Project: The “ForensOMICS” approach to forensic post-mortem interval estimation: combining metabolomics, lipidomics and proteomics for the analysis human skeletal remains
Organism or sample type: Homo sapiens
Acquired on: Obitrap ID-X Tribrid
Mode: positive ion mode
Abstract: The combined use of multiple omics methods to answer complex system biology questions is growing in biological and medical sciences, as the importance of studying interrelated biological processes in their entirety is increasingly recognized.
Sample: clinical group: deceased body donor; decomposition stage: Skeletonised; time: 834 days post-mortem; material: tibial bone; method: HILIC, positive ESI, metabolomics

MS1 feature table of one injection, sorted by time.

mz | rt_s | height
407.2008 | 578 | 1.8e5
230.1967 | 578 | 9.9e4
366.1743 | 578 | 9.8e4
279.1418 | 578 | 9.1e4
286.1864 | 578 | 8.2e4
243.1556 | 578 | 7.0e4
401.2248 | 578 | 5.5e4
397.2188 | 579 | 2.0e5
490.2374 | 579 | 1.5e5
468.2554 | 579 | 9.5e4
385.2190 | 579 | 9.2e4
412.2184 | 579 | 6.9e4
419.2007 | 580 | 2.2e5
399.2346 | 580 | 1.1e5
356.2029 | 580 | 8.1e4
651.3081 | 580 | 6.5e4
244.2123 | 581 | 1.5e5
455.2604 | 581 | 1.2e5
186.1230 | 581 | 1.0e5
117.1382 | 581 | 9.1e4
477.2424 | 581 | 8.4e4
421.2165 | 581 | 6.8e4
378.1744 | 582 | 3.5e5
330.1873 | 582 | 2.4e5
355.1969 | 582 | 1.7e5
377.1791 | 582 | 1.4e5
328.1968 | 582 | 1.2e5
300.1657 | 582 | 7.4e4
322.1475 | 582 | 7.0e4
309.1524 | 582 | 5.9e4
478.2380 | 582 | 5.7e4
182.0893 | 583 | 2.2e5
526.2968 | 583 | 7.3e4
329.1809 | 583 | 8.0e4
281.1324 | 583 | 5.2e4
230.0950 | 584 | 2.5e5
384.2237 | 584 | 5.3e4
396.2235 | 584 | 3.2e5
561.2740 | 584 | 8.7e4
310.1477 | 584 | 6.4e4
587.2895 | 584 | 5.6e4
239.1107 | 585 | 1.9e5
418.2055 | 585 | 1.1e5
336.1632 | 585 | 9.7e4
351.1633 | 585 | 8.3e4
372.2715 | 585 | 6.4e4
130.1585 | 585 | 3.1e5
173.0915 | 586 | 2.1e5
260.1597 | 586 | 7.6e4
315.1653 | 586 | 6.7e4
329.1922 | 586 | 5.7e4
350.1792 | 587 | 1.0e5
581.3134 | 587 | 6.2e4
534.2632 | 588 | 6.7e4
455.3080 | 588 | 5.4e4
126.0545 | 589 | 3.4e5
130.1586 | 589 | 3.0e5
244.1284 | 589 | 2.5e5
118.0858 | 589 | 3.1e5
490.2375 | 589 | 2.8e5
468.2556 | 589 | 1.5e5
704.0070 | 589 | 1.4e5
125.9858 | 589 | 1.3e5
323.1106 | 589 | 1.1e5
173.4599 | 589 | 1.0e5
507.2547 | 589 | 9.2e4
442.2403 | 589 | 8.6e4
343.2081 | 589 | 6.8e4
594.4434 | 589 | 6.0e4
322.1476 | 590 | 3.5e5
300.1657 | 590 | 3.2e5
341.1812 | 590 | 1.9e5
301.2337 | 590 | 8.3e4
295.1368 | 590 | 7.8e4
555.2979 | 590 | 6.4e4
467.2601 | 592 | 1.4e5
392.1900 | 592 | 9.9e4
370.2080 | 592 | 8.1e4
463.2268 | 592 | 6.9e4
441.2446 | 592 | 6.8e4
187.0505 | 592 | 5.4e4
489.2421 | 592 | 1.7e5
371.2033 | 593 | 7.4e4
535.2585 | 593 | 6.8e4
285.2025 | 593 | 6.7e4
239.1106 | 594 | 1.8e5
336.1632 | 594 | 8.7e4
285.1655 | 594 | 5.7e4
259.1391 | 595 | 3.0e5
299.1703 | 595 | 1.8e5
174.4589 | 595 | 1.0e5
321.1522 | 595 | 9.8e4
464.2220 | 595 | 8.0e4
230.1491 | 595 | 6.9e4
236.1496 | 595 | 5.6e4
126.0544 | 595 | 3.1e5
324.1631 | 595 | 1.2e5
302.1812 | 595 | 9.2e4
452.2495 | 595 | 8.0e4
173.4624 | 596 | 1.4e5
469.2393 | 596 | 1.4e5
427.2288 | 596 | 7.6e4
449.2111 | 596 | 7.1e4
603.2842 | 596 | 6.0e4
493.6494 | 596 | 5.4e4
415.2292 | 597 | 5.6e4
130.1585 | 598 | 2.8e5
392.1899 | 598 | 1.3e5
566.2913 | 598 | 6.1e4
226.1655 | 598 | 5.9e4
413.2247 | 598 | 5.7e4
398.2026 | 598 | 1.3e5
510.2671 | 598 | 1.1e5
426.2452 | 598 | 6.5e4
463.2766 | 598 | 5.9e4
356.1919 | 599 | 1.8e5
287.2180 | 599 | 2.5e5
253.1263 | 599 | 1.4e5
393.1853 | 599 | 1.4e5
378.1743 | 599 | 1.2e5
231.1443 | 599 | 9.5e4
382.2556 | 599 | 8.2e4
532.2484 | 599 | 7.7e4
437.2109 | 599 | 6.8e4
429.2920 | 599 | 5.4e4
130.1586 | 600 | 3.1e5
453.2447 | 600 | 2.2e5
475.2263 | 600 | 1.6e5
315.1764 | 600 | 1.3e5
383.2114 | 600 | 7.0e4
755.5285 | 600 | 6.9e4
644.3110 | 601 | 5.9e4
372.1872 | 601 | 1.5e5
330.1761 | 601 | 7.8e4
506.2321 | 601 | 5.6e4
509.2701 | 602 | 2.2e5
531.2519 | 602 | 1.4e5
343.2080 | 602 | 1.3e5
352.1583 | 602 | 8.7e4
370.2079 | 602 | 8.3e4
645.9650 | 602 | 8.2e4
484.2502 | 602 | 6.1e4
435.1952 | 604 | 3.6e5
126.0545 | 604 | 3.4e5
301.1496 | 604 | 2.3e5
173.4603 | 604 | 2.1e5
659.9809 | 604 | 2.0e5
637.9678 | 604 | 2.0e5
251.1106 | 604 | 1.9e5
301.2336 | 604 | 1.8e5
295.1367 | 604 | 1.8e5
748.0330 | 604 | 1.8e5
520.3310 | 604 | 1.8e5
404.1896 | 604 | 1.7e5
689.3319 | 604 | 1.4e5
456.2556 | 604 | 1.3e5
792.0589 | 604 | 1.2e5
269.1210 | 604 | 1.2e5
454.2286 | 604 | 1.1e5
632.3107 | 604 | 1.1e5
813.5705 | 604 | 9.8e4
652.4094 | 604 | 9.8e4
478.2373 | 604 | 9.5e4
513.3853 | 604 | 9.3e4
689.9912 | 604 | 9.2e4
560.2782 | 604 | 9.0e4
548.3921 | 604 | 8.9e4
483.2549 | 604 | 8.7e4
595.3180 | 604 | 8.5e4
667.3497 | 604 | 8.4e4
770.5466 | 604 | 7.8e4
563.0669 | 604 | 7.8e4
753.4689 | 604 | 7.7e4
414.2816 | 604 | 7.6e4
756.0303 | 604 | 7.2e4
616.4563 | 604 | 7.0e4
617.3001 | 604 | 7.0e4
239.1106 | 604 | 7.0e4
535.8999 | 604 | 6.8e4
508.6581 | 604 | 6.4e4
534.0504 | 604 | 6.3e4
505.2374 | 604 | 6.2e4
740.4616 | 604 | 6.2e4
567.0257 | 604 | 6.2e4
479.2601 | 604 | 6.2e4
511.2494 | 604 | 5.9e4
483.3752 | 604 | 5.9e4
624.4540 | 604 | 5.8e4
537.6746 | 604 | 5.6e4
214.2521 | 604 | 5.5e4
581.6998 | 604 | 5.4e4
792.5597 | 604 | 5.4e4
642.3261 | 604 | 5.3e4
731.4565 | 604 | 5.3e4
246.1440 | 605 | 2.7e5
132.0650 | 605 | 9.6e4
384.2713 | 607 | 2.8e5
125.9858 | 607 | 1.5e5
464.2216 | 607 | 1.2e5
443.3080 | 607 | 7.8e4
455.3079 | 607 | 6.4e4
427.2290 | 608 | 5.4e4
126.0545 | 609 | 3.4e5
296.1319 | 609 | 1.9e5
260.1708 | 609 | 1.5e5
230.1967 | 609 | 1.6e5
561.2743 | 609 | 8.4e4
366.1744 | 609 | 7.3e4
361.1086 | 610 | 6.6e4
339.0144 | 611 | 1.7e5
392.1899 | 611 | 1.5e5
160.0729 | 611 | 1.0e5
414.1975 | 611 | 9.7e4
469.2504 | 611 | 9.1e4
500.3290 | 611 | 8.5e4
226.1654 | 611 | 8.5e4
271.0267 | 611 | 7.5e4
113.0705 | 611 | 6.9e4
197.0317 | 611 | 6.9e4
606.3227 | 611 | 6.8e4
347.9619 | 611 | 5.7e4
352.1583 | 611 | 1.7e5
475.2262 | 611 | 1.3e5
225.0950 | 611 | 1.3e5
453.2445 | 611 | 1.1e5
393.1854 | 611 | 9.8e4
416.2432 | 611 | 8.2e4
532.2475 | 611 | 8.2e4
325.9797 | 611 | 6.5e4
173.4627 | 611 | 5.9e4
257.9925 | 611 | 5.1e4
358.2554 | 613 | 6.4e4
476.2237 | 613 | 5.5e4
510.2656 | 613 | 1.4e5
412.2183 | 613 | 8.4e4
592.2800 | 613 | 8.0e4
300.1657 | 613 | 6.4e4
229.1175 | 615 | 1.9e5
341.1247 | 615 | 1.2e5
173.0915 | 615 | 1.1e5
309.1524 | 615 | 7.3e4
521.2434 | 615 | 5.4e4
443.2356 | 616 | 7.5e4
378.1745 | 616 | 6.5e4
380.2401 | 616 | 8.0e4
343.2082 | 617 | 1.1e5
356.9086 | 618 | 5.7e4
130.1585 | 619 | 2.8e5
358.2554 | 619 | 8.9e4
441.2448 | 619 | 7.7e4
495.7946 | 619 | 5.4e4
286.1388 | 619 | 6.4e4
259.1392 | 619 | 6.4e4
463.2268 | 619 | 5.8e4
118.0858 | 621 | 3.3e5
281.1210 | 621 | 2.3e5
383.1921 | 621 | 1.6e5
300.1656 | 621 | 1.5e5
506.2320 | 621 | 1.0e5
579.9262 | 621 | 8.6e4
451.2766 | 621 | 7.0e4
412.2661 | 621 | 6.0e4
427.2290 | 621 | 5.4e4
423.1956 | 621 | 5.4e4
323.1509 | 621 | 5.4e4
546.2631 | 624 | 9.7e4
532.2477 | 624 | 5.7e4
382.2557 | 624 | 1.7e5
307.1367 | 624 | 1.4e5
510.2659 | 624 | 8.7e4
303.8827 | 624 | 8.1e4
414.2454 | 624 | 7.5e4
511.2496 | 624 | 7.4e4
524.2812 | 624 | 6.7e4
393.1853 | 624 | 6.3e4
687.4298 | 624 | 6.3e4
191.4658 | 624 | 6.2e4
285.1548 | 626 | 2.7e5
200.1751 | 628 | 7.0e4
287.2180 | 629 | 2.4e5
125.9858 | 629 | 1.9e5
225.0951 | 629 | 1.8e5
146.9798 | 629 | 1.3e5
255.1055 | 629 | 1.1e5
358.2554 | 629 | 8.3e4
184.0686 | 629 | 7.4e4
512.3290 | 629 | 5.9e4
488.7866 | 629 | 5.7e4
409.1802 | 629 | 5.2e4
637.3290 | 629 | 5.1e4
356.1920 | 631 | 1.6e5
317.1921 | 631 | 1.4e5
378.1742 | 631 | 1.2e5
354.2241 | 631 | 5.9e4
281.1211 | 632 | 1.3e5
414.2817 | 633 | 6.8e4
118.0858 | 634 | 2.6e5
259.1392 | 634 | 1.0e5
125.9858 | 634 | 2.2e5
365.1050 | 634 | 8.4e4
369.2241 | 634 | 6.8e4
139.9873 | 634 | 6.8e4
306.8926 | 634 | 6.0e4
501.2446 | 636 | 6.3e4
304.1864 | 637 | 7.0e4
517.7894 | 637 | 6.5e4
118.0857 | 638 | 3.4e5
378.2243 | 638 | 2.7e5
476.3052 | 638 | 1.8e5
510.2657 | 638 | 1.5e5
512.3288 | 638 | 9.9e4
211.0794 | 638 | 9.7e4
200.1498 | 638 | 6.2e4
413.2135 | 638 | 5.6e4
398.2026 | 640 | 2.0e5
281.1210 | 640 | 1.6e5
287.2179 | 640 | 1.2e5
258.1091 | 640 | 9.1e4
173.4603 | 640 | 7.6e4
565.8230 | 640 | 6.8e4
495.2548 | 640 | 6.7e4
257.1711 | 640 | 6.4e4
484.2501 | 640 | 6.3e4
506.3046 | 640 | 6.0e4
484.3229 | 640 | 5.7e4
488.7867 | 640 | 5.3e4
344.2396 | 642 | 9.5e4
453.2921 | 643 | 9.9e4
118.0857 | 643 | 2.3e5
342.1763 | 643 | 1.1e5
154.1333 | 644 | 6.8e4
439.2289 | 645 | 9.7e4
413.2135 | 645 | 6.1e4
637.4660 | 646 | 3.4e5
703.5050 | 646 | 3.1e5
118.0857 | 646 | 3.0e5
681.4917 | 646 | 2.9e5
659.4792 | 646 | 2.7e5
593.4400 | 646 | 2.7e5
615.4530 | 646 | 2.5e5
725.5181 | 646 | 2.5e5
747.5312 | 646 | 2.4e5
645.4634 | 646 | 2.0e5
549.4141 | 646 | 2.0e5
571.4271 | 646 | 1.9e5
601.4374 | 646 | 1.7e5
667.4765 | 646 | 1.6e5
527.4009 | 646 | 1.6e5
623.4502 | 646 | 1.5e5
769.5440 | 646 | 1.4e5
733.5154 | 646 | 1.3e5
689.4893 | 646 | 1.3e5
579.4243 | 646 | 1.3e5
303.8825 | 646 | 1.2e5
494.8102 | 646 | 1.2e5
711.5028 | 646 | 1.1e5
557.4112 | 646 | 1.1e5
813.5700 | 646 | 1.0e5
535.3983 | 646 | 1.0e5
505.3884 | 646 | 8.8e4
491.3724 | 646 | 7.7e4
756.0296 | 646 | 7.2e4
471.7945 | 646 | 6.8e4
533.7159 | 646 | 6.6e4
563.0665 | 646 | 6.4e4
777.5412 | 646 | 6.3e4
799.5542 | 646 | 6.3e4
548.7261 | 646 | 5.8e4
345.2236 | 646 | 5.5e4
112.0864 | 648 | 8.3e4
623.3136 | 648 | 5.2e4
379.2083 | 649 | 9.0e4
173.4595 | 649 | 5.6e4
125.9857 | 649 | 2.3e5
517.2969 | 649 | 6.5e4
362.2158 | 649 | 5.5e4
356.2396 | 650 | 1.4e5
567.2866 | 650 | 7.5e4
344.2396 | 651 | 9.1e4
202.1655 | 652 | 3.1e5
125.9857 | 654 | 2.6e5
257.1963 | 654 | 1.1e5
273.2024 | 654 | 7.5e4
257.1711 | 654 | 7.0e4
279.1784 | 654 | 6.3e4
494.8104 | 655 | 7.0e4
552.2759 | 655 | 5.5e4
413.2135 | 655 | 5.4e4
338.1423 | 658 | 1.7e5
259.1867 | 658 | 1.6e5
328.2324 | 658 | 9.5e4
510.3131 | 658 | 8.2e4
312.6939 | 658 | 7.4e4
316.1604 | 658 | 6.7e4
130.1584 | 659 | 3.0e5
131.1285 | 659 | 1.1e5
118.0857 | 659 | 2.8e5
125.9857 | 659 | 2.7e5
285.2023 | 659 | 1.8e5
118.0857 | 662 | 3.4e5
